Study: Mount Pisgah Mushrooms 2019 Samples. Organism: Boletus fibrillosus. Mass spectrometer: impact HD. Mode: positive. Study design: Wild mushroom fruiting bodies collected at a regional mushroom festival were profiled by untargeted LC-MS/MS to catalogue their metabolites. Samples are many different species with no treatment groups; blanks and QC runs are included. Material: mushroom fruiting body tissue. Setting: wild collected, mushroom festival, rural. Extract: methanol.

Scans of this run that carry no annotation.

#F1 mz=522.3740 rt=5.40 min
174.1293 (1)
184.0535 (4)
417.2885 (2)
419.3064 (14)
420.3103 (5)
433.2874 (14)
434.2891 (3)
435.3021 (100)
436.3064 (30)
437.3081 (4)
463.2999 (2)
520.3571 (3)
522.3723 (19)

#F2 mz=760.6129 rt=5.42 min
144.0781 (2)
162.0919 (1)
184.0529 (1)
236.1338 (15)
237.1365 (2)
319.2156 (2)
337.2599 (1)
480.3646 (10)
481.3680 (3)
498.3762 (50)
499.3800 (16)
500.3839 (3)
599.5004 (1)
671.5242 (2)
672.5305 (1)
758.5917 (1)
760.6124 (100)

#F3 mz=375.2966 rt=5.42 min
69.0383 (5)
83.0559 (6)
142.0538 (5)
155.0635 (5)
157.0791 (35)
158.0829 (5)
159.0946 (5)
169.0796 (8)
171.0960 (5)
182.0881 (6)
183.0975 (6)
193.0825 (6)
194.0900 (9)
195.0983 (27)
196.1044 (7)
197.1136 (12)
207.0990 (14)
208.1055 (13)
209.1149 (30)
210.1198 (9)
211.1308 (13)
221.1156 (11)
222.1232 (10)
223.1305 (24)
224.1352 (6)
234.1232 (15)
235.1326 (49)
236.1344 (14)
237.1454 (5)
249.1485 (82)
250.1561 (68)
251.1626 (46)
252.1690 (5)
263.1666 (5)
291.1979 (5)
375.2963 (100)

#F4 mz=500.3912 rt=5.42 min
95.0579 (1)
144.0788 (6)
154.9887 (1)
162.0909 (1)
186.0848 (1)
218.1188 (1)
236.1332 (100)
237.1368 (14)
238.1363 (2)
339.2786 (2)
438.3889 (2)
480.3643 (7)
481.3663 (2)
482.3813 (11)
483.3833 (4)
497.3560 (1)
498.3755 (35)
500.3907 (60)

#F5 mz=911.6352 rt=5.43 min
99.0532 (1)
117.0667 (2)
154.9884 (1)
175.1127 (1)
176.1178 (1)
184.0527 (2)
233.1616 (1)
277.2017 (1)
283.0079 (1)
315.1821 (1)
337.2655 (2)
339.2836 (1)
442.2305 (1)
451.3111 (1)
459.2463 (1)
465.2928 (1)
467.3051 (2)
469.3258 (6)
470.3243 (1)
471.3274 (1)
475.2066 (1)
479.2039 (1)
481.2291 (1)
483.3065 (1)
491.3039 (1)
491.3718 (1)
494.4989 (1)
498.3745 (5)
499.3813 (1)
613.4869 (1)
738.5881 (1)
860.7108 (1)
909.5328 (1)
911.6337 (100)

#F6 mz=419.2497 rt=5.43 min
95.0570 (5)
98.9561 (8)
103.0262 (4)
105.0426 (100)
106.0459 (9)
109.0735 (7)
121.0763 (4)
132.0558 (4)
135.0925 (4)
137.0368 (4)
149.0379 (9)
154.9884 (21)
164.0496 (6)
192.0470 (22)
193.0532 (2)
204.0477 (18)
205.0524 (4)
206.0639 (9)
218.0662 (3)
244.0803 (3)
246.0948 (2)
268.1186 (17)
269.1236 (3)
296.1160 (99)
297.1217 (19)
298.1287 (4)
301.1713 (4)
308.1162 (8)
309.1206 (3)
316.1807 (25)
317.1845 (3)
322.1342 (16)
328.1807 (53)
329.1812 (10)
334.1685 (6)
336.1502 (5)

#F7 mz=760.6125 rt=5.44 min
144.0791 (2)
162.0916 (1)
184.0546 (1)
236.1340 (12)
237.1376 (1)
319.2128 (1)
337.2630 (1)
338.2636 (1)
343.2164 (1)
436.3716 (1)
442.2313 (3)
443.2328 (1)
480.3646 (9)
481.3687 (3)
498.3757 (48)
499.3792 (15)
500.3820 (3)
599.5013 (1)
671.5245 (2)
672.5307 (1)
758.5928 (1)
760.6122 (100)

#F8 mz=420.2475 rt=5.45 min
95.0576 (2)
98.9554 (5)
103.0267 (3)
105.0427 (61)
106.0455 (6)
109.0738 (2)
132.0567 (2)
137.0361 (2)
149.0361 (4)
154.9881 (12)
164.0486 (3)
165.0354 (2)
192.0466 (16)
193.0499 (3)
204.0475 (12)
205.0555 (5)
206.0634 (4)
268.1202 (8)
269.1234 (2)
282.0990 (3)
284.1134 (2)
296.1156 (43)
297.1192 (11)
298.1257 (3)
299.1518 (4)
301.1699 (2)
308.1202 (5)
316.1802 (13)
322.1313 (7)
323.1352 (3)
328.1815 (24)
329.1855 (3)
334.1696 (4)
336.1488 (4)
351.1733 (2)
420.2460 (100)

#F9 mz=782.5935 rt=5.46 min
113.0327 (1)
142.0984 (1)
184.0532 (6)
337.2618 (5)
343.2458 (1)
346.2632 (2)
354.2548 (3)
393.2935 (1)
415.2751 (7)
416.2772 (2)
417.2918 (3)
418.2927 (1)
444.3401 (2)
452.2329 (2)
457.2245 (1)
459.2434 (2)
459.2785 (1)
467.3013 (1)
502.3458 (2)
679.5331 (2)
683.4452 (1)
695.5247 (100)
696.5269 (49)
697.5309 (10)
698.5389 (2)
708.5552 (15)
709.5616 (7)
710.5648 (2)
723.5223 (2)
723.5869 (1)
724.5239 (1)
764.6453 (1)
782.5935 (65)

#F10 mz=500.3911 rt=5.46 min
95.0567 (1)
144.0783 (4)
154.9868 (1)
200.1125 (1)
236.1339 (100)
237.1372 (12)
238.1393 (2)
337.1681 (2)
337.2620 (2)
339.2814 (2)
436.3757 (1)
480.3639 (10)
481.3659 (3)
482.3790 (9)
483.3821 (2)
497.3546 (1)
498.3741 (49)
500.3906 (35)

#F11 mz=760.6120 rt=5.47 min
144.0788 (2)
162.0899 (1)
163.9867 (1)
184.0537 (1)
236.1336 (11)
237.1368 (1)
319.2148 (1)
324.2758 (1)
422.2941 (2)
423.2987 (1)
437.1877 (1)
467.3082 (1)
480.3641 (8)
481.3664 (3)
498.3756 (45)
499.3792 (13)
500.3823 (3)
599.5020 (1)
671.5200 (1)
672.5229 (1)
758.5983 (1)
760.6116 (100)

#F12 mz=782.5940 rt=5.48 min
142.0987 (2)
184.0532 (11)
335.2074 (2)
337.2235 (2)
337.2619 (9)
343.2145 (1)
343.2531 (2)
354.2558 (6)
359.2071 (1)
393.2942 (3)
394.2969 (1)
415.2751 (7)
416.2773 (1)
417.2899 (3)
422.2972 (12)
423.3019 (2)
425.2937 (1)
444.3393 (1)
452.2392 (2)
457.2277 (2)
467.3101 (8)
468.3135 (2)
481.2868 (2)
503.3488 (1)
679.5248 (2)
680.5313 (1)
695.5245 (100)
696.5271 (50)
697.5272 (11)
698.5348 (3)
708.5579 (14)
709.5606 (7)
710.5559 (2)
723.5256 (3)
779.5016 (2)
782.5936 (61)

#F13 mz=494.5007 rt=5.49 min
72.0490 (3)
83.0581 (1)
95.0566 (1)
105.0437 (1)
112.0856 (3)
144.0784 (1)
154.9871 (2)
236.1338 (26)
237.1359 (2)
337.2651 (1)
339.2825 (1)
371.2140 (1)
406.3980 (100)
407.4021 (35)
408.4072 (5)
420.4117 (2)
423.4262 (5)
424.4287 (2)
477.4728 (38)
478.4756 (13)
479.4818 (3)
480.3637 (3)
494.5007 (38)

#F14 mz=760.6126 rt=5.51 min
144.0792 (2)
162.0905 (1)
184.0538 (1)
236.1338 (11)
237.1382 (1)
422.2987 (1)
436.3738 (1)
467.3084 (4)
468.3115 (1)
480.3649 (9)
481.3700 (3)
482.3734 (1)
498.3762 (46)
499.3796 (15)
500.3831 (2)
671.5262 (1)
672.5271 (1)
758.5961 (1)
760.6119 (100)

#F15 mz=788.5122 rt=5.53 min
156.1165 (3)
184.0542 (11)
198.1308 (2)
293.1986 (2)
296.2091 (2)
305.2333 (1)
337.2648 (18)
338.2654 (7)
339.2675 (1)
352.2373 (1)
354.2551 (100)
355.2575 (25)
356.2619 (3)
372.2673 (6)
373.2686 (1)
388.3103 (5)
389.3153 (2)
422.2944 (4)
452.2357 (6)
453.2414 (2)
697.5277 (3)
698.4020 (1)
698.5393 (2)
731.4728 (1)
767.5944 (1)
770.5012 (3)
771.4977 (1)
784.5959 (1)
785.5010 (2)
785.6052 (1)
786.5043 (1)
786.6171 (1)
788.5120 (14)

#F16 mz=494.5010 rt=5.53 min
72.0497 (3)
95.0567 (1)
112.0879 (2)
154.9892 (1)
236.1336 (19)
237.1349 (1)
293.2003 (1)
337.2669 (2)
406.3977 (100)
407.4012 (32)
408.4058 (6)
409.4068 (1)
420.4160 (1)
423.4241 (5)
424.4261 (1)
477.4727 (35)
478.4780 (14)
479.4807 (3)
480.3645 (3)
494.5006 (32)

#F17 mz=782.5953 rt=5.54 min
113.0350 (1)
142.0999 (2)
184.0535 (9)
337.2656 (6)
343.2527 (1)
352.2392 (2)
354.2547 (9)
388.3115 (6)
389.3102 (2)
393.2928 (3)
394.2936 (1)
415.2769 (9)
416.2864 (2)
417.2896 (3)
421.2747 (2)
422.2923 (2)
436.3696 (1)
444.3422 (1)
457.2301 (1)
597.4858 (1)
679.5304 (1)
695.5244 (100)
696.5267 (51)
697.5284 (13)
698.5357 (3)
708.5565 (15)
709.5597 (9)
710.5637 (1)
723.5161 (3)
724.5273 (1)
724.5683 (1)
761.6117 (1)
764.6357 (1)
766.5805 (2)
782.5936 (72)

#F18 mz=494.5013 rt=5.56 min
72.0491 (4)
95.0565 (1)
112.0859 (1)
117.0674 (2)
175.1119 (2)
186.0887 (1)
236.1340 (19)
331.1984 (2)
337.2633 (2)
371.2339 (1)
389.2451 (3)
406.3978 (100)
407.4017 (35)
408.4054 (6)
420.4130 (2)
423.4228 (6)
424.4291 (2)
447.2866 (2)
477.4738 (42)
478.4774 (14)
479.4797 (3)
480.3626 (3)
494.5010 (35)

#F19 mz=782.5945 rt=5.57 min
113.0331 (1)
184.0550 (6)
337.2636 (3)
338.2685 (1)
343.2534 (1)
393.2971 (2)
415.2751 (7)
416.2813 (2)
417.2911 (3)
418.2939 (1)
444.3402 (1)
502.3492 (2)
679.5291 (2)
695.5246 (100)
696.5266 (53)
697.5317 (12)
698.5427 (2)
708.5560 (14)
709.5604 (6)
710.5627 (2)
723.5171 (3)
723.5832 (2)
724.5307 (1)
764.6427 (1)
782.5936 (66)

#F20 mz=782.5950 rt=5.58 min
113.0344 (2)
184.0534 (7)
337.2609 (1)
343.2523 (1)
393.2955 (2)
415.2766 (8)
416.2790 (2)
417.2915 (2)
444.3396 (3)
445.3446 (1)
502.3464 (1)
679.5291 (2)
695.5242 (100)
696.5276 (44)
697.5325 (13)
698.5364 (2)
708.5554 (15)
709.5613 (7)
710.5616 (2)
723.5206 (3)
723.5857 (1)
724.5200 (1)
764.6510 (1)
782.5940 (63)

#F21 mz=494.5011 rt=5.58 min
72.0502 (4)
95.0597 (1)
112.0855 (2)
117.0650 (4)
186.0869 (1)
236.1332 (15)
237.1377 (1)
313.1911 (2)
331.2010 (2)
337.2631 (1)
371.2328 (1)
389.2453 (4)
390.2431 (1)
406.3977 (100)
407.4006 (31)
408.4055 (6)
420.4131 (1)
423.4258 (6)
424.4268 (2)
447.2893 (2)
477.4740 (39)
478.4769 (13)
479.4871 (3)
480.3640 (2)
491.3131 (1)
494.5007 (40)

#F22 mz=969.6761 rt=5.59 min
115.0496 (1)
117.0655 (1)
175.1129 (2)
176.1176 (1)
184.0528 (2)
233.1578 (1)
540.3126 (1)
969.6777 (100)

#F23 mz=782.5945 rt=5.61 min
142.0995 (1)
184.0550 (5)
337.2650 (2)
343.2500 (2)
350.2571 (1)
393.2939 (2)
415.2745 (5)
416.2803 (2)
417.2907 (3)
444.3391 (2)
502.3483 (2)
679.5283 (2)
695.5238 (100)
696.5285 (46)
697.5317 (11)
698.5364 (2)
708.5567 (14)
709.5601 (7)
710.5655 (2)
723.5190 (2)
724.5270 (1)
782.5930 (71)

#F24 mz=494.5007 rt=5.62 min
72.0495 (4)
112.0853 (3)
127.0072 (1)
144.0791 (2)
186.0844 (1)
230.0799 (1)
236.1334 (19)
337.2624 (1)
389.2434 (1)
406.3976 (100)
407.4011 (30)
408.4089 (8)
409.4189 (1)
420.4148 (1)
423.4232 (6)
424.4281 (2)
477.4728 (38)
478.4774 (14)
479.4843 (4)
480.3631 (3)
491.3176 (1)
494.5000 (34)

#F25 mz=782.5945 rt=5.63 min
113.0339 (1)
184.0537 (6)
238.1263 (1)
312.1989 (2)
337.2633 (2)
343.2512 (3)
350.2615 (1)
352.2352 (1)
356.1921 (3)
393.2927 (3)
408.2851 (2)
415.2759 (8)
416.2769 (3)
417.2896 (2)
444.3380 (2)
502.3468 (2)
679.5333 (1)
695.5240 (100)
696.5270 (47)
697.5309 (13)
698.5292 (2)
708.5540 (14)
709.5613 (7)
710.5576 (2)
723.5150 (2)
723.5782 (1)
724.5174 (1)
766.5879 (1)
782.5938 (66)

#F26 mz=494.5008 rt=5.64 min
72.0494 (4)
105.0437 (1)
112.0857 (3)
186.0860 (1)
236.1336 (20)
337.2613 (2)
406.3973 (100)
407.4012 (32)
408.4086 (8)
409.4165 (2)
420.4172 (1)
423.4256 (5)
424.4291 (1)
477.4728 (36)
478.4765 (13)
479.4855 (4)
480.3656 (2)
494.5008 (38)

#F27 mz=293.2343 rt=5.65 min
67.0225 (4)
79.0241 (3)
81.0035 (6)
81.0399 (12)
85.0351 (2)
91.0258 (5)
93.0410 (6)
95.0207 (10)
95.0572 (16)
105.0426 (3)
107.0581 (4)
109.0385 (3)
109.0742 (6)
117.0442 (2)
119.0601 (3)
121.0403 (1)
121.0761 (3)
131.0613 (5)
133.0781 (3)
135.0557 (2)
135.0930 (4)
137.0725 (2)
141.0677 (2)
145.0777 (4)
149.0731 (2)
149.1097 (3)
151.0893 (100)
152.0927 (9)
159.0954 (4)
161.0740 (2)
161.1113 (1)
163.0911 (2)
165.1064 (5)
173.1120 (2)
177.1070 (7)
191.1234 (2)

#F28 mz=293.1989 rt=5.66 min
67.0224 (3)
79.0240 (4)
81.0032 (5)
81.0399 (9)
91.0255 (5)
93.0412 (5)
95.0207 (13)
95.0571 (13)
105.0430 (4)
107.0586 (3)
109.0373 (2)
109.0743 (4)
117.0441 (2)
119.0596 (3)
121.0756 (2)
131.0614 (5)
133.0766 (3)
135.0562 (2)
135.0929 (3)
137.0721 (2)
141.0677 (2)
145.0779 (3)
147.0932 (2)
149.1107 (3)
151.0892 (100)
152.0930 (8)
159.0945 (3)
161.0741 (3)
161.1104 (1)
163.0895 (1)
165.1058 (5)
173.1109 (2)
177.1065 (6)
191.1250 (2)
275.1869 (1)
293.1973 (2)

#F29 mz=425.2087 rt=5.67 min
83.0571 (23)
86.0674 (19)
95.0562 (29)
105.0425 (74)
107.0626 (22)
109.0748 (44)
119.0622 (24)
121.0746 (31)
123.0917 (20)
131.0621 (26)
133.0777 (100)
135.0930 (18)
145.0802 (29)
147.0947 (41)
151.0895 (42)
159.0952 (22)
161.1113 (26)
173.0740 (34)
177.0713 (25)
179.0870 (26)
187.0914 (31)
199.1283 (26)
211.1310 (32)
235.1342 (26)
267.1628 (35)
268.1594 (18)
281.1254 (22)
285.1728 (19)
336.3126 (26)
349.1629 (37)
365.1844 (44)
381.3023 (22)
391.2914 (26)
409.3013 (35)
423.2877 (23)
425.2093 (61)

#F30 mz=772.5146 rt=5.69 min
99.0520 (1)
140.1195 (4)
157.1008 (2)
182.1354 (1)
184.0533 (10)
184.1146 (4)
185.1186 (1)
277.2031 (1)
337.2640 (24)
338.2597 (100)
339.2621 (21)
340.2652 (3)
356.2715 (5)
357.2751 (1)
430.2878 (2)
436.2429 (8)
437.2478 (2)
467.3104 (2)
574.3809 (2)
611.4690 (1)
671.4836 (2)
754.4997 (1)
769.4628 (1)
772.5166 (9)

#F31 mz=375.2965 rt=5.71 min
69.0378 (6)
95.0565 (5)
121.0755 (4)
157.0789 (23)
159.0940 (6)
169.0816 (5)
171.0948 (6)
181.0816 (4)
182.0888 (5)
183.0974 (7)
185.1130 (5)
193.0825 (6)
194.0923 (4)
195.0991 (21)
196.1062 (5)
197.1135 (10)
207.0994 (13)
208.1056 (8)
209.1143 (29)
210.1215 (10)
211.1301 (11)
219.1004 (4)
221.1161 (9)
222.1219 (7)
223.1300 (21)
224.1357 (5)
234.1247 (15)
235.1315 (46)
236.1359 (12)
249.1488 (64)
250.1562 (68)
251.1640 (39)
252.1673 (7)
261.1526 (5)
356.2867 (7)
375.2965 (100)

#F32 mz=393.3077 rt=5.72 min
69.0379 (9)
83.0548 (10)
107.0585 (8)
155.0634 (7)
157.0794 (61)
158.0834 (10)
169.0804 (11)
175.0903 (11)
181.0807 (10)
182.0886 (9)
183.0970 (15)
195.0984 (40)
196.1024 (9)
197.1131 (18)
207.0993 (24)
208.1045 (11)
209.1146 (47)
210.1185 (13)
211.1312 (26)
221.1149 (13)
222.1222 (10)
223.1313 (36)
234.1243 (21)
235.1318 (52)
236.1377 (20)
249.1488 (100)
250.1555 (83)
251.1633 (72)
252.1676 (12)
267.1595 (11)
277.1810 (7)
291.1992 (10)
305.2169 (8)
375.2965 (97)
376.2994 (27)
377.3044 (8)

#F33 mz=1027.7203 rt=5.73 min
99.0520 (1)
117.0659 (2)
157.0992 (1)
175.1127 (2)
176.1177 (1)
184.0553 (1)
233.1583 (1)
337.2661 (1)
357.2009 (1)
479.2768 (1)
599.5014 (2)
600.5173 (1)
671.3904 (2)
672.3951 (1)
673.4065 (1)
675.4232 (1)
677.4132 (1)
692.4202 (1)
783.5998 (1)
1023.7687 (1)
1024.7545 (1)
1027.7195 (100)

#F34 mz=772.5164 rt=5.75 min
140.1184 (5)
158.1327 (4)
184.0540 (27)
331.2155 (3)
337.2638 (34)
338.2595 (100)
339.2618 (25)
340.2686 (3)
356.2717 (3)
436.2462 (3)
449.2959 (6)
450.2988 (3)
457.2262 (5)
497.2749 (10)
513.3563 (4)
553.3811 (7)
556.3785 (3)
574.3859 (11)
575.3845 (4)
611.3309 (4)
611.4773 (3)
635.4654 (5)
651.3588 (4)
653.4765 (16)
654.4799 (7)
655.4797 (3)
671.4871 (87)
672.4895 (39)
673.4952 (8)
687.5114 (3)
736.5763 (3)
751.4516 (4)
752.4661 (3)
769.4642 (32)
770.4703 (15)
772.5135 (10)

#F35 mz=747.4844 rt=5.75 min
109.0738 (8)
121.0765 (5)
123.0919 (5)
135.0927 (6)
149.1103 (8)
155.0845 (4)
161.1109 (4)
184.0525 (5)
195.1197 (4)
259.1907 (4)
263.2232 (12)
269.1616 (5)
277.2034 (25)
278.2065 (4)
295.2129 (5)
337.2646 (11)
351.2469 (7)
449.2964 (5)
484.3586 (8)
491.3698 (67)
492.3725 (22)
493.3734 (5)
531.4014 (100)
532.4059 (37)
533.4062 (7)
613.4815 (41)
614.4855 (25)
615.4379 (7)
615.4893 (6)
631.4930 (21)
632.4965 (11)
657.5056 (11)
658.5102 (4)
713.4144 (5)
744.5775 (8)
745.5779 (4)

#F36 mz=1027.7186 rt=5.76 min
99.0511 (1)
115.0495 (1)
117.0648 (2)
175.1118 (2)
176.1164 (1)
184.0548 (2)
233.1579 (1)
234.1662 (1)
291.2034 (1)
449.2939 (1)
473.1913 (1)
491.3704 (2)
492.3811 (1)
519.2526 (1)
671.4022 (1)
673.4119 (1)
675.4257 (1)
1023.7642 (1)
1024.7754 (1)
1027.7190 (100)

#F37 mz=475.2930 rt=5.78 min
81.0415 (2)
97.0750 (3)
105.0454 (3)
124.9132 (2)
127.0066 (4)
133.0743 (2)
149.0758 (2)
151.0914 (3)
161.1114 (4)
167.1208 (2)
174.9976 (3)
186.0863 (2)
191.1585 (3)
197.1109 (2)
231.0645 (2)
236.1321 (5)
237.1407 (2)
251.0320 (100)
252.0355 (17)
253.0338 (2)
269.0472 (2)
277.1842 (2)
307.0976 (98)
308.1005 (20)
309.1036 (3)
337.2630 (9)
363.1632 (81)
364.1655 (17)
365.1694 (3)
371.2079 (9)
407.3968 (2)
419.2279 (5)
420.2335 (3)
461.2024 (3)
472.3572 (2)
473.3141 (5)

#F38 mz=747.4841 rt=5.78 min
95.0572 (6)
109.0749 (8)
121.0761 (4)
130.0617 (9)
135.0921 (5)
147.0930 (5)
149.1096 (5)
151.0901 (5)
154.9879 (4)
155.0841 (7)
163.0918 (5)
179.1228 (6)
184.0530 (9)
229.1288 (6)
263.2234 (10)
269.1621 (5)
277.2034 (25)
278.2078 (7)
295.2135 (6)
337.2640 (14)
351.2454 (10)
484.3609 (10)
491.3683 (100)
492.3723 (42)
493.3768 (6)
531.4023 (89)
532.4044 (35)
533.4072 (7)
613.4816 (49)
614.4861 (24)
615.4366 (7)
615.4841 (6)
631.4943 (27)
632.4944 (13)
657.5104 (9)
744.5788 (5)

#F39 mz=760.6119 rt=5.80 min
144.0786 (2)
162.0911 (1)
184.0540 (1)
236.1336 (13)
237.1368 (1)
480.3649 (10)
481.3679 (3)
498.3759 (51)
499.3792 (17)
500.3828 (3)
501.3854 (1)
599.5013 (1)
671.5225 (3)
672.5249 (1)
758.5930 (2)
760.6118 (100)

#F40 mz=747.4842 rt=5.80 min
81.0394 (4)
95.0572 (7)
109.0742 (11)
123.0921 (4)
130.0612 (7)
133.0769 (6)
135.0918 (4)
147.0948 (4)
149.1096 (6)
151.0893 (4)
154.9877 (5)
155.0851 (6)
161.1114 (4)
184.0539 (5)
222.1161 (5)
229.1296 (5)
245.2132 (4)
263.2222 (12)
277.2025 (23)
278.2051 (4)
337.2644 (12)
338.2682 (5)
351.2441 (10)
484.3589 (14)
491.3689 (100)
492.3735 (33)
493.3765 (6)
531.4013 (49)
532.4045 (23)
613.4824 (38)
614.4860 (23)
615.4872 (4)
631.4932 (19)
632.4985 (9)
657.5114 (11)
744.5834 (5)
